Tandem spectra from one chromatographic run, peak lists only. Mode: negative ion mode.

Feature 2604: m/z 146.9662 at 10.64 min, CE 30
61.988 100
87.925 7
102.949 18

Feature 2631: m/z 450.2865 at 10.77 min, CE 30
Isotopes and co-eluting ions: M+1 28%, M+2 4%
159.075 9
194.051 10
249.003 10
271.062 11
294.342 9
303.789 9
317.152 28
361.650 11
405.266 28
450.288 100

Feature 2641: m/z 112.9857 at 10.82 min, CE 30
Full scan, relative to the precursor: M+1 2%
50.225 74
52.780 69
52.808 75
70.617 81
75.726 70
81.517 79
83.539 68
97.439 100
100.400 74

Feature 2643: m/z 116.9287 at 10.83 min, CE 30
51.881 90
56.930 81
63.342 94
64.642 100
69.719 99
84.685 70
108.974 89

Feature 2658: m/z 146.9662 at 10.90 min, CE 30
61.988 100
69.043 5
87.925 5
102.949 15

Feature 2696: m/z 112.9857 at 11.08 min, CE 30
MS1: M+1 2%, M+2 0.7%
61.001 82
71.321 79
72.853 97
87.382 100
110.887 96

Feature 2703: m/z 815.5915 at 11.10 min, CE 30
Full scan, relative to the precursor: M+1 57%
407.280 100
408.283 15

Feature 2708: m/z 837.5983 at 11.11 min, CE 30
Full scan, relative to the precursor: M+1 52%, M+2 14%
93.065 5
407.280 100
408.284 15
837.599 88

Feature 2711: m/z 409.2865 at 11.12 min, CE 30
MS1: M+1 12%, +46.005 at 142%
69.035 1
327.261 1
329.276 1
345.271 2
347.286 1
355.255 1
365.297 1
373.266 1
409.286 100

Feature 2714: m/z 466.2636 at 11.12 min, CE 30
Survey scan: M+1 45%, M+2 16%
57.976 100
61.988 25
66.011 7
67.908 32
67.912 21
75.019 6
78.959 9
96.960 28
116.041 8
152.996 9
408.284 10

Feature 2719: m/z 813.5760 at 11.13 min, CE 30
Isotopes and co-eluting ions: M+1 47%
68.036 9
405.265 100
406.269 17
407.281 25

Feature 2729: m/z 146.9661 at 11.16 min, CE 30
61.988 100
87.925 4
102.949 11

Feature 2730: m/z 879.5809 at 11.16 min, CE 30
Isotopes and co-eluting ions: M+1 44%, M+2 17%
96.960 16
471.242 100
472.246 18

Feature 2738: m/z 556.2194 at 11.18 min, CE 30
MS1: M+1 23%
96.960 61
471.242 46
472.245 4
493.224 100
494.229 9
556.219 6

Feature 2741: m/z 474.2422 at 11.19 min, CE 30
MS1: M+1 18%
68.020 2
96.960 9
98.956 27
98.964 4
406.268 2
407.280 6
474.245 100

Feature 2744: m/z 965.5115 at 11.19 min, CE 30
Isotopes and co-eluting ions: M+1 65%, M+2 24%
78.063 7
96.960 66
466.074 9
471.243 77
472.247 16
479.873 8
493.227 27
494.226 8
771.895 10
965.512 100

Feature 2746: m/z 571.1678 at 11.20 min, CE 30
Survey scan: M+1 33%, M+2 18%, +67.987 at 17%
61.989 6
96.960 21
115.921 9
116.929 35
152.895 28
180.067 22
180.890 58
196.885 8
233.749 7
251.973 7
310.672 8
487.239 15
525.163 34
527.179 31
571.168 100

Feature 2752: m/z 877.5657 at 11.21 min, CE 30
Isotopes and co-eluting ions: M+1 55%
90.076 6
96.960 14
126.130 6
222.888 10
346.427 7
471.242 100
472.244 14
526.681 7

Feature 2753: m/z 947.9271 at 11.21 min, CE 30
465.687 69
765.633 100

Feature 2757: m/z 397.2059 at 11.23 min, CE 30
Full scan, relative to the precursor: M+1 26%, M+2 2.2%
68.162 6
96.960 53
97.440 3
397.205 100

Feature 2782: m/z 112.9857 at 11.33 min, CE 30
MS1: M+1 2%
56.376 9
57.537 12
66.351 12
67.768 100
68.093 11
74.354 11
97.442 37

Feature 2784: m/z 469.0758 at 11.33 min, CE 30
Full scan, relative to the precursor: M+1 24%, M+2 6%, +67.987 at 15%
61.988 8
67.994 8
96.960 12
121.029 100
181.066 6
225.056 10
313.072 58
357.061 11
379.045 8
401.088 96
402.093 8
423.276 6
469.076 11

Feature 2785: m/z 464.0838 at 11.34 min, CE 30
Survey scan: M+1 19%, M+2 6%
61.988 100
96.960 13
348.172 4
401.083 5

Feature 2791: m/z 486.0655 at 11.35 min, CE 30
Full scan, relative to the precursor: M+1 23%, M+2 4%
61.988 47
96.960 100
121.030 16
313.072 11
401.088 12
486.066 21

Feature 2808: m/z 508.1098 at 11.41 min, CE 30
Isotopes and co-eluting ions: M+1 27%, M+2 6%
61.988 100

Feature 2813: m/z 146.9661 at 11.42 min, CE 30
61.988 100
87.925 8
102.949 14

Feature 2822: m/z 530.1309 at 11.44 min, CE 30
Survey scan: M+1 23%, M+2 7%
50.897 12
61.988 32
67.958 60
67.962 27
84.009 100
96.960 19
121.029 13
256.963 14
276.995 11
358.033 12

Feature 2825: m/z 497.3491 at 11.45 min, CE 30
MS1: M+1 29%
50.056 13
69.072 26
75.040 14
84.114 14
96.960 18
138.133 16
240.175 15
278.280 14
497.354 100

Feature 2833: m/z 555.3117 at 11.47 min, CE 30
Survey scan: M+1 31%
67.986 1
67.989 6
79.958 1
83.103 1
96.960 2
124.007 20
175.213 1
214.821 1
305.803 1
376.791 1
415.374 1
436.356 1
507.464 1
555.311 100

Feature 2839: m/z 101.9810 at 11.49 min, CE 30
64.434 92
77.599 87
97.445 100

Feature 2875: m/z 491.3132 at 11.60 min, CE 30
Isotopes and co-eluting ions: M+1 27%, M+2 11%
84.009 100
96.960 20

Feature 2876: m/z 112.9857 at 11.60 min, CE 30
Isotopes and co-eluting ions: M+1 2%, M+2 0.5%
56.935 84
57.219 100
69.208 90
70.764 83
88.222 98
89.259 88

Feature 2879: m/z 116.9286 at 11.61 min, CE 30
52.966 78
56.954 82
57.079 75
70.928 79
73.998 76
74.929 85
78.013 76
82.022 75
92.965 99
95.991 100
110.982 96

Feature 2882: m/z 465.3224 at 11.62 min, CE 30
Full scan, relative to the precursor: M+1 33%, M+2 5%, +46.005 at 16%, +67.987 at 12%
73.030 100
96.960 76
126.047 4
149.061 5
188.948 4
373.274 10
385.203 7
391.287 6
392.035 4

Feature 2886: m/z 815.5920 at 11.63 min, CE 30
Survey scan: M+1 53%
407.280 100
408.284 14

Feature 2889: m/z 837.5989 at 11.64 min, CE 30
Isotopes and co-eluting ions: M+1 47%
93.066 5
407.280 99
408.283 18
837.599 100

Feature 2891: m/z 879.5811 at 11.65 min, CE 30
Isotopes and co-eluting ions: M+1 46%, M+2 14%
96.960 13
471.242 100
472.246 19

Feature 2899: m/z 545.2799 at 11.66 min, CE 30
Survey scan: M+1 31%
96.960 8
247.918 2
497.206 2
545.279 100

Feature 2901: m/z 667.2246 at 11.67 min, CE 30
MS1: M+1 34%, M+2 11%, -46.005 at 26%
108.979 76
118.997 73
121.029 100

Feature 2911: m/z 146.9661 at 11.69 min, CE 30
61.988 100
87.925 9
102.949 24

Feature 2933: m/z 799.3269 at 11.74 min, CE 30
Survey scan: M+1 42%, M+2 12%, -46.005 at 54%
121.029 100
189.069 63
192.986 62
285.114 57
332.876 63
789.060 65

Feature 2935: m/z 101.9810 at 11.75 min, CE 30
69.707 100
70.829 43
76.401 44
92.293 48
97.439 79

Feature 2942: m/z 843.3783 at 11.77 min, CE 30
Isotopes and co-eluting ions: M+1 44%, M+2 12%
121.029 40
252.716 22
388.983 21
405.265 79
406.266 100
503.139 20
619.398 24
772.027 32

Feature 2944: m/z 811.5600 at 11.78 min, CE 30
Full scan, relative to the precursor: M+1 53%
405.265 100
406.268 14

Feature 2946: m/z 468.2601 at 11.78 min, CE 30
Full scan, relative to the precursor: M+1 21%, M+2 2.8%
61.988 100
96.960 5

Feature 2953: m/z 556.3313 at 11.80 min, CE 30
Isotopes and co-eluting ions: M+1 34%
61.814 1
61.817 5
97.438 1
556.331 100

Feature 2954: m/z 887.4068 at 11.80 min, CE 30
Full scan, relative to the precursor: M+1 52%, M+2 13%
75.837 85
97.204 88
97.432 78
97.438 97
123.427 81
167.161 83
207.342 83
321.018 80
632.857 100

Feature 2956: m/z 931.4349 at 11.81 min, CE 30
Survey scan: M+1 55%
67.915 100
67.919 27
121.030 17
151.056 13
376.681 16
588.436 19
772.767 20

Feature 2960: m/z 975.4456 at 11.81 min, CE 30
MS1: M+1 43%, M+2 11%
93.894 77
131.861 93
183.920 80
218.190 100
262.733 86
352.914 92

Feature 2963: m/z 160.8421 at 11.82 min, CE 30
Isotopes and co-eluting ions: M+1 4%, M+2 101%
70.015 4
73.029 7
111.126 3
160.842 100

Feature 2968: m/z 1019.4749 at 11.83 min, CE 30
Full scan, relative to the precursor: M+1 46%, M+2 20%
77.930 20
78.062 17
97.435 21
97.440 100
160.607 19
772.708 29

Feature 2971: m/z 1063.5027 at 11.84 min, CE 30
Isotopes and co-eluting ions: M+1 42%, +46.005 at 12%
406.874 89
422.771 75
652.617 82
742.424 80
772.597 87
783.284 92
859.898 100
941.894 87

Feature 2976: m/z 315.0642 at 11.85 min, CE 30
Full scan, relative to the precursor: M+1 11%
76.048 4
131.030 20
139.036 4
147.025 9
151.036 59
155.013 6
171.043 6
175.020 55
193.030 4
195.026 100
215.033 99
235.039 93
235.062 6
235.209 8
255.045 56
275.051 59
295.058 8
297.206 7
315.065 17

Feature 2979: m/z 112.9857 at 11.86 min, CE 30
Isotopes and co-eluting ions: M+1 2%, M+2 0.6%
63.180 19
63.542 21
68.025 47
68.029 100
97.436 43
97.443 38

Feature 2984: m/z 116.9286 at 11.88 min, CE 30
65.796 16
67.993 100
70.279 16
71.725 16
74.237 15
74.612 14
87.509 14
89.931 18
93.540 18
97.440 52
104.406 18

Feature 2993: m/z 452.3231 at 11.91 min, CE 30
68.015 4
68.019 11
309.207 4
405.265 6
406.268 100
407.279 30

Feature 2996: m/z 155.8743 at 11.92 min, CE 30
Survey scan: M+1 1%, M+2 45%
57.898 3
57.976 76
59.193 3
86.173 4
89.425 3
97.439 5
155.874 100

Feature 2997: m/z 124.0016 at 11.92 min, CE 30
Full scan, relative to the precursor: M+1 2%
50.596 99
62.191 100

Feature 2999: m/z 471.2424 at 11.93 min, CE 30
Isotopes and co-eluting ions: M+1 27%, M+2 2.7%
96.960 39
471.242 100

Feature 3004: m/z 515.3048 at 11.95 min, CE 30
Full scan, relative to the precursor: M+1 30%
57.259 5
67.645 1
69.263 4
86.751 1
96.960 15
97.438 2
148.607 2
259.750 2
515.305 100

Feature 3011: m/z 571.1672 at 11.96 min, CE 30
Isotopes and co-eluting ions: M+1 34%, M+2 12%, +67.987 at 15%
96.960 8
116.928 10
152.895 19
180.890 13
525.162 100
526.164 11
543.174 8
571.167 22

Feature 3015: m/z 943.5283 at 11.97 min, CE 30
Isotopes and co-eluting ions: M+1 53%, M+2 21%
96.960 18
471.242 100
472.246 15

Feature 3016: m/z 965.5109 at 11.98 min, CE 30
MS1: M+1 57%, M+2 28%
96.960 61
471.242 100
472.244 13
493.224 16
965.512 61

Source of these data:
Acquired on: Thermo Scientific Q Exactive Plus
